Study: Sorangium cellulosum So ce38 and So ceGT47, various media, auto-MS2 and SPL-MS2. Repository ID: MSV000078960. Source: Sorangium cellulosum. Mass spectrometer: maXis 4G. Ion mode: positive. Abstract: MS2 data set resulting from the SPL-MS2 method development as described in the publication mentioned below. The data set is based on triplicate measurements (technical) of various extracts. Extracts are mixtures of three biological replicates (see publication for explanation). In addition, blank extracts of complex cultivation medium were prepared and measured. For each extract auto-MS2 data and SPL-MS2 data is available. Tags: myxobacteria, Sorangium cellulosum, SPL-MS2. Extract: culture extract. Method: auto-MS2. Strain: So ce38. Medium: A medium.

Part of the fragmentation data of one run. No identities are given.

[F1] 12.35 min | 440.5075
311.1979:100 289.2175:46 284.1647:26

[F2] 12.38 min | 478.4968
418.2959:7 339.2814:4 338.2758:21 337.2731:100 306.2789:30 263.2387:7

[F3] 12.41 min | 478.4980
451.3247:3 450.3175:4 338.2766:23 337.2727:100 307.2774:4 306.2792:25 275.1737:4 263.2375:4 216.0636:6

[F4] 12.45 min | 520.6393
503.3316:7 502.3279:14 337.2722:10 258.1101:12 185.0763:6 184.0736:100 166.0629:3

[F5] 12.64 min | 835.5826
419.2960:13 418.2939:46 400.2840:5 291.2223:3 290.2196:15 289.2155:100 263.2017:10 253.1952:5 248.1654:3 245.1929:3 243.2097:3 195.1374:5 181.1194:4 161.1316:6

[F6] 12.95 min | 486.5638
358.2428:15 357.2399:100 317.2457:12 303.2311:8 152.0683:16

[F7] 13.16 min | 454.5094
434.3174:6 433.3129:44 432.3098:100 410.3013:6 349.2172:7 348.2145:7 340.2275:8 326.2169:13 325.2132:91 303.2308:16 284.1632:10 283.1646:8

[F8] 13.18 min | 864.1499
433.3137:4 432.3111:17 304.2357:17 303.2327:100 156.1029:4

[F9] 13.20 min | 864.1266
433.3142:5 432.3112:20 304.2358:21 303.2332:100 156.1030:4

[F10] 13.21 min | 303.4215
285.2201:28 277.2148:39 264.2033:49 263.2005:78 201.1635:28 195.1378:37 190.1625:32 189.1650:44 187.1483:40 175.1485:100 173.1324:73 147.1171:37

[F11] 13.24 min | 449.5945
341.1778:19 304.2348:30 303.2313:100 263.2000:4 195.1382:6 187.1481:4 175.1484:17 156.1024:5 147.1185:7

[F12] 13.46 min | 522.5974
505.3452:5 504.3442:18 495.3237:3 441.3730:3 340.2921:5 339.2890:9 258.1110:10 185.0774:7 184.0734:100

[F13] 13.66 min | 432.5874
304.2344:27 303.2318:100 195.1378:4 189.1631:6 188.1558:5 177.1274:4 176.1514:5 175.1488:17 173.1339:4 156.1033:4 147.1170:9

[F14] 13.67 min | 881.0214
455.2952:14 454.2919:100 434.3155:4 433.3119:15 432.3092:44 304.2339:21 303.2317:96 263.2008:3

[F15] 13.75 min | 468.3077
468.3073:100 339.2292:11

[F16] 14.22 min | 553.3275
553.3264:100 535.3191:7 496.3237:5 495.3246:11 491.3238:4 417.2422:5

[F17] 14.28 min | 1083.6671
555.3328:10 554.3303:39 553.3273:100 496.3298:3 495.3264:3

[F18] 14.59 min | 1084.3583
555.3332:9 554.3304:40 553.3280:100 536.3210:4 535.3160:7 509.3371:3 492.3300:6 491.3257:11

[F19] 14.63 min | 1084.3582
555.3321:9 554.3308:37 553.3278:100 536.3197:4 535.3168:8 509.3373:4 492.3304:4 491.3271:12

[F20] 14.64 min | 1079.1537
555.3326:5 554.3300:24 553.3272:100 535.3160:7 496.3271:4 495.3226:7 492.3294:3 491.3270:11

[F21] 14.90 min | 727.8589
711.5367:7 588.5250:20 587.5208:41 586.5180:100 570.5173:8 569.5092:27 568.5070:51 559.5062:20 550.4959:23 362.3035:16 302.2834:16 292.2652:7 286.2588:9 285.2590:22

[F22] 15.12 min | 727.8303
588.5271:16 587.5204:37 586.5185:100 570.5169:7 569.5102:18 568.5070:37 560.5121:8 559.5053:15 551.4977:6 550.4960:20 362.3036:17 302.2820:7 285.2580:17 283.2415:6

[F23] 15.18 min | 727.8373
709.5233:12 648.4751:10 588.5303:15 587.5205:47 586.5175:100 569.5092:23 568.5073:51 559.5060:13 550.4953:12 363.3064:8 362.3046:13 344.2913:10 285.2575:21 266.2459:9

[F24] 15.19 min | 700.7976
605.4200:5 586.5126:7 574.5075:5 573.5056:6 572.5056:6 561.5129:9 560.5092:39 559.5074:100 554.4854:6 438.2971:5 306.2770:17

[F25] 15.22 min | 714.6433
587.5214:35 586.5182:42 575.5202:38 574.5166:100 573.5078:37 572.5010:76 568.5057:22 557.5101:21 556.5065:42 555.4935:22 554.4916:29 348.2891:21 304.2999:23 285.2577:26

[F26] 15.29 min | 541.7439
339.2671:5 338.2670:28 337.2631:100

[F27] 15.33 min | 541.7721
338.2661:30 337.2633:100

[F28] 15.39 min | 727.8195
588.5288:15 587.5203:46 586.5184:100 570.5159:8 569.5086:36 568.5049:63 559.5068:13 551.5027:11 550.4984:24 362.3042:24 302.2831:18 292.2646:9 285.2572:30 207.2106:11

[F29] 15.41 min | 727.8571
589.5345:9 588.5246:16 587.5209:54 586.5175:100 570.5167:14 569.5099:21 568.5077:56 559.5074:13 551.4962:8 550.4957:16 362.3035:26 344.2942:9 302.2828:19 285.2575:15

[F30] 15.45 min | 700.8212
573.5074:8 572.5041:9 561.5168:11 560.5099:38 559.5066:100 536.4786:4 438.2981:5 307.2821:4 306.2779:6 279.2673:7

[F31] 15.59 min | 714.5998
587.5201:31 586.5172:58 575.5218:46 574.5167:100 573.5059:34 572.5020:86 568.5067:20 557.5078:19 556.5076:44 554.4921:27 538.4995:20 536.4800:19 348.2892:30 285.2575:24

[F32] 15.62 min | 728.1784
589.5352:11 588.5311:48 587.5209:51 586.5176:100 570.5226:25 569.5110:18 568.5078:35 559.5077:16 551.4998:8 550.4967:12 362.3040:30 302.2842:21 285.2587:15 207.2113:9

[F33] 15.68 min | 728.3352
589.5347:13 588.5315:43 587.5215:40 586.5171:100 571.5258:13 570.5194:16 569.5090:23 568.5060:35 559.5059:22 550.4973:14 363.3067:10 362.3059:18 302.2833:17 285.2578:19

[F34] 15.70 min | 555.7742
352.2820:22 351.2787:100 206.1973:4 205.1951:4

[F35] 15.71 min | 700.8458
575.5135:5 573.5057:5 572.5027:6 562.5175:4 561.5148:6 560.5099:42 559.5071:100 555.4654:4 554.4908:4 395.2545:4 306.2794:12 279.2688:10 263.2373:4

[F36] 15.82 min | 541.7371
350.2668:8 349.2632:30 338.2654:25 337.2633:100 299.2572:8 200.1297:12

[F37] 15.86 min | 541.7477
338.2656:20 337.2635:100 331.2849:3 200.1305:13

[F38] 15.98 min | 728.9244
589.5364:42 588.5323:100 587.5204:34 586.5180:87 571.5270:17 570.5216:48 569.5118:21 568.5071:44 559.5064:20 552.5112:15 362.3045:29 304.2997:22 302.2850:17 285.2579:22

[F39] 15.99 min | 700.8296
588.5303:8 586.5176:5 574.5139:4 573.5037:4 572.5035:11 568.5074:4 561.5134:11 560.5110:39 559.5070:100 395.2514:6 321.2752:4 307.2833:7 306.2796:5 279.2671:9

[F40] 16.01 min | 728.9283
589.5361:41 588.5332:100 587.5195:41 586.5182:80 571.5266:21 570.5214:47 569.5082:15 568.5065:36 559.5054:12 552.5101:16 550.4967:14 362.3047:24 304.2991:17 285.2583:19

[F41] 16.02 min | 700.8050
586.5126:6 574.5160:5 573.5080:8 572.5013:8 570.5256:4 561.5151:11 560.5102:43 559.5066:100 542.5269:4 348.2888:4 307.2810:5 306.2788:13 285.2583:5 279.2675:4

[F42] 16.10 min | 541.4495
541.4496:100 496.3399:2 338.2692:2 337.2621:14 311.2584:2

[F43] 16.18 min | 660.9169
619.4960:7 618.4912:33 617.4883:100 519.5175:6 396.2599:9 395.2556:28 297.2784:17 281.2840:13 280.2695:9 279.2690:36 261.2566:14 221.2268:8 180.0420:10 173.0213:8

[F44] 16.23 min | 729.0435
589.5371:47 588.5333:100 587.5208:36 586.5181:77 571.5261:23 570.5226:50 568.5078:23 559.5080:20 552.5123:18 362.3044:31 304.2991:27 302.2837:17 285.2581:20 266.2478:14

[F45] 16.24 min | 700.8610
588.5330:12 586.5178:5 574.5142:5 573.5073:4 572.5037:5 561.5142:11 560.5099:40 559.5072:100 555.4990:6 554.4999:5 395.2584:7 306.2780:10 302.2849:5 261.2562:5

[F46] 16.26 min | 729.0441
589.5355:47 588.5331:100 587.5215:27 586.5178:70 571.5263:18 570.5226:51 569.5113:14 568.5064:30 553.5179:9 552.5139:17 362.3041:34 304.2987:31 302.2844:13 285.2578:12

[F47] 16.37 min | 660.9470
619.4966:15 618.4938:42 617.4884:100 521.4924:9 519.5173:9 395.2550:35 377.2433:7 297.2785:14 281.2842:13 280.2712:7 279.2680:49 263.2715:14 261.2565:12 173.0208:13

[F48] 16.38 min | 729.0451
590.5400:12 589.5368:41 588.5330:100 587.5195:25 586.5179:51 571.5248:19 570.5228:48 569.5093:11 568.5072:27 559.5072:11 552.5102:15 362.3040:21 304.3002:23 285.2561:14

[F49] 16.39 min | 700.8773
573.5067:4 572.5009:5 561.5158:14 560.5101:42 559.5070:100 555.4965:4 554.4897:8 395.2547:5 306.2769:10 304.2937:7 279.2676:8 263.2339:5 261.2568:4

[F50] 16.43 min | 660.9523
619.4966:13 618.4919:41 617.4886:100 519.5134:15 395.2546:37 377.2416:11 297.2771:12 281.2846:13 279.2683:46 263.2739:9 261.2570:13 221.2272:10 179.1816:7 173.0190:9

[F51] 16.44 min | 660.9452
619.4963:18 618.4906:48 617.4894:100 521.4903:14 396.2572:13 395.2545:38 377.2417:7 297.2773:10 281.2827:14 279.2683:33 263.2735:13 262.2607:7 261.2567:13 239.2352:7

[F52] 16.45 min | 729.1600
589.5355:41 588.5336:100 587.5204:27 586.5176:49 571.5276:19 570.5223:49 569.5090:11 568.5078:23 553.5153:12 552.5131:22 362.3047:35 304.3002:31 292.2632:12 285.2572:11

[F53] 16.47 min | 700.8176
588.5360:7 586.5182:6 575.5204:5 574.5164:9 573.5048:12 572.5037:13 562.5200:5 561.5145:15 560.5110:51 559.5084:100 556.5035:7 555.4938:5 306.2786:13 279.2675:11

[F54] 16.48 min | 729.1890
590.5424:12 589.5349:33 588.5330:100 587.5209:17 586.5183:50 571.5257:15 570.5220:47 569.5102:11 568.5067:19 559.5057:11 552.5111:17 362.3055:27 304.2999:23 285.2576:12

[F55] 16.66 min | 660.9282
619.4954:12 618.4935:56 617.4892:100 521.4935:10 519.5114:11 395.2545:37 297.2779:12 280.2723:8 279.2683:56 263.2717:14 261.2576:10 221.2266:10 180.0409:8 173.0210:8

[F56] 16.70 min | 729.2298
590.5383:13 589.5360:42 588.5322:100 587.5207:21 586.5172:47 571.5252:20 570.5221:53 569.5106:14 568.5076:18 552.5131:30 362.3045:40 304.2994:17 292.2631:11 266.2493:11

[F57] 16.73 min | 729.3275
590.5397:11 589.5369:32 588.5334:100 587.5209:15 586.5173:39 571.5258:24 570.5219:40 569.5092:11 568.5082:22 561.5225:11 552.5111:17 362.3044:28 304.2980:23 266.2474:13

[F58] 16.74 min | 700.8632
588.5330:7 574.5182:7 573.5060:4 572.5005:5 561.5125:13 560.5098:42 559.5075:100 395.2559:4 306.2767:11 279.2671:6

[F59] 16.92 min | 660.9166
650.5103:13 619.4972:12 618.4919:37 617.4879:100 519.5102:7 395.2546:35 377.2431:8 297.2769:12 281.2849:12 280.2707:11 279.2675:36 263.2730:14 261.2577:10 173.0200:11

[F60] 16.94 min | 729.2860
590.5396:12 589.5370:51 588.5329:100 587.5212:31 586.5162:57 571.5244:16 570.5219:50 569.5089:12 568.5065:23 552.5099:19 362.3040:34 304.2992:21 292.2623:12 285.2590:12

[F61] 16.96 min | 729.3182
660.5297:13 590.5392:13 589.5374:38 588.5337:100 587.5176:25 586.5168:48 571.5247:19 570.5221:39 569.5084:10 568.5067:15 559.5074:17 552.5121:19 362.3038:25 304.3003:25

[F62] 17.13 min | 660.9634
619.4979:11 618.4905:38 617.4877:100 521.4915:10 396.2551:10 395.2545:24 377.2427:9 297.2799:9 281.2865:11 280.2715:13 279.2672:32 261.2575:21 180.0429:10 173.0231:9

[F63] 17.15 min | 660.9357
651.5118:8 636.5299:7 619.4935:12 618.4921:37 617.4888:100 521.4883:7 395.2539:36 297.2780:9 281.2836:9 280.2700:7 279.2673:30 261.2556:13 221.2272:11 173.0209:10

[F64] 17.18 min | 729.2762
660.5310:19 589.5356:34 588.5323:100 587.5195:20 586.5161:34 571.5248:21 570.5229:47 568.5041:14 559.5023:11 553.5159:9 552.5106:18 362.3040:21 304.2999:27 285.2563:9

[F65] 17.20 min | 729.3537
590.5388:13 589.5375:39 588.5334:100 587.5208:22 586.5159:37 571.5263:25 570.5226:47 568.5060:18 561.5231:14 559.5084:21 552.5099:20 362.3047:22 304.2994:30 285.2578:17

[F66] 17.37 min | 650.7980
617.4875:4 511.4983:9 510.4934:42 509.4922:100 383.2541:3 268.2619:13

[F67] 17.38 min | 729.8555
590.5424:13 589.5365:43 588.5330:100 587.5198:13 586.5192:30 571.5281:20 570.5212:46 568.5069:13 561.5209:17 559.5063:15 552.5122:22 362.3039:24 304.2997:27 285.2563:10

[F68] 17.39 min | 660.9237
650.5089:7 619.4945:6 618.4938:44 617.4885:100 396.2549:8 395.2540:50 297.2768:8 281.2817:10 280.2719:12 279.2679:42 263.2733:9 261.2576:14 180.0417:6 177.1642:7

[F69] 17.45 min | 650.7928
511.4968:10 510.4947:42 509.4914:100 383.2574:4 285.2761:3 268.2628:6 211.2402:7

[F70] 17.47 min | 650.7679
636.5307:3 511.4990:5 510.4945:44 509.4916:100 426.2994:4 384.2615:4 383.2572:4 269.2663:4 268.2634:8

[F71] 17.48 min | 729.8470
590.5421:10 589.5360:37 588.5331:100 587.5218:13 586.5173:25 571.5241:23 570.5221:39 568.5066:14 560.5095:9 553.5151:10 552.5119:22 362.3046:26 304.2993:29 285.2590:9

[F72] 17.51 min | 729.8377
589.5365:35 588.5325:100 587.5188:13 586.5168:17 571.5276:18 570.5229:44 561.5211:10 559.5059:14 552.5116:18 550.4966:9 363.3057:9 362.3044:21 304.2982:24 266.2453:10

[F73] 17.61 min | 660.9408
650.5120:6 619.4933:9 618.4902:30 617.4880:100 519.5155:7 395.2549:35 369.2360:6 297.2797:9 281.2843:10 280.2692:10 279.2675:56 263.2735:10 261.2580:7 173.0210:10

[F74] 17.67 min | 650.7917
511.4987:10 510.4937:36 509.4907:100 383.2557:5 299.2563:3 268.2624:9 267.2663:3

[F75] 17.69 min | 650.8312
511.4980:10 510.4942:46 509.4914:100 268.2657:7

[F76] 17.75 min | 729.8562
590.5417:12 589.5355:33 588.5333:100 587.5208:13 586.5176:28 571.5254:23 570.5229:59 568.5065:13 561.5217:15 552.5111:22 362.3048:25 344.2951:12 304.2992:26 292.2640:12

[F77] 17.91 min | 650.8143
511.4984:12 510.4946:44 509.4908:100 383.2544:4 358.7215:5 268.2628:12 225.2201:4 211.2433:5

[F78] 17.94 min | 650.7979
511.4962:9 510.4957:36 509.4914:100 395.2525:4 269.2661:4 268.2650:11 267.2655:4

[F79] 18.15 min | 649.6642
622.5160:9 606.4922:6 605.4907:17 510.4946:25 509.4908:100 383.2536:9 285.2802:13 283.2649:6 279.2673:8 269.2827:15 268.2628:5 267.2665:6 211.2413:8

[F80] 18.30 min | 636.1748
623.5134:22 622.5168:69 594.4890:52 593.4886:81 495.4783:32 383.2542:38 285.2776:40 270.2854:21 269.2831:100 241.2511:23

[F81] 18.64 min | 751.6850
751.6846:100 561.5273:6 548.5006:15 547.4994:25

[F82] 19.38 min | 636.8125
622.5193:9 594.4949:15 593.4873:62 495.5125:10 495.4789:7 383.2538:18 365.2426:7 339.2845:6 337.2737:11 286.2841:9 285.2783:15 270.2861:21 269.2836:100 241.2519:8

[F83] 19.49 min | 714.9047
708.5067:7 696.5391:10 636.5314:11 575.5038:13 535.4894:11 534.4866:21 518.4926:7 517.4785:13 516.4752:27 504.4737:12 280.2628:11 263.2560:23 262.2529:100 250.2537:7

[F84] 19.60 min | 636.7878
599.5062:9 595.4948:8 594.4924:23 593.4876:60 495.5110:9 383.2546:22 338.2769:9 337.2725:26 286.2809:13 285.2784:30 270.2871:27 269.2843:100 267.2679:9 211.2420:10

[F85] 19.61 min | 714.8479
696.5397:13 574.5522:10 535.4899:8 534.4880:25 518.4915:7 517.4778:11 516.4760:43 504.4759:13 280.2646:14 272.2600:7 263.2563:22 262.2531:100 250.2525:8 233.2272:10

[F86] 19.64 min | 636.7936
594.4914:22 593.4898:76 495.5135:10 384.2580:7 383.2539:23 365.2435:20 337.2736:18 293.2099:6 286.2830:11 285.2786:29 270.2867:27 269.2836:100 267.2679:6 241.2513:8

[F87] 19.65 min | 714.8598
575.5554:10 575.5048:10 574.5536:13 572.5016:11 534.4853:24 518.4934:13 517.4783:17 516.4752:26 504.4748:11 280.2644:11 269.2851:10 263.2546:10 262.2534:100 250.2527:12

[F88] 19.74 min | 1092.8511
1092.8506:38 894.9793:5 871.8167:4 855.4454:4 849.7799:4 839.9368:4 637.5344:5 636.5329:16 562.5181:5 353.3062:7 335.2928:5 310.2819:21 309.2780:100 299.2572:4

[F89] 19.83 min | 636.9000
594.4918:43 593.4888:57 496.5172:8 495.5143:13 384.2589:9 383.2526:14 365.2429:11 286.2823:9 285.2796:28 270.2881:19 269.2834:100 267.2683:6 211.2434:7 155.1808:8

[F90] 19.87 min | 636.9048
595.4971:7 594.4920:17 593.4895:57 495.5103:12 384.2594:8 383.2560:16 366.2485:6 365.2432:12 285.2780:23 270.2879:23 269.2834:100 241.2523:6 237.2198:6 211.2412:10

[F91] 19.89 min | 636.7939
595.4949:17 594.4918:21 593.4896:88 496.5123:11 495.5102:14 384.2614:8 383.2552:23 365.2417:15 285.2778:52 270.2870:23 269.2835:100 227.2370:6 211.2417:11 180.0447:7
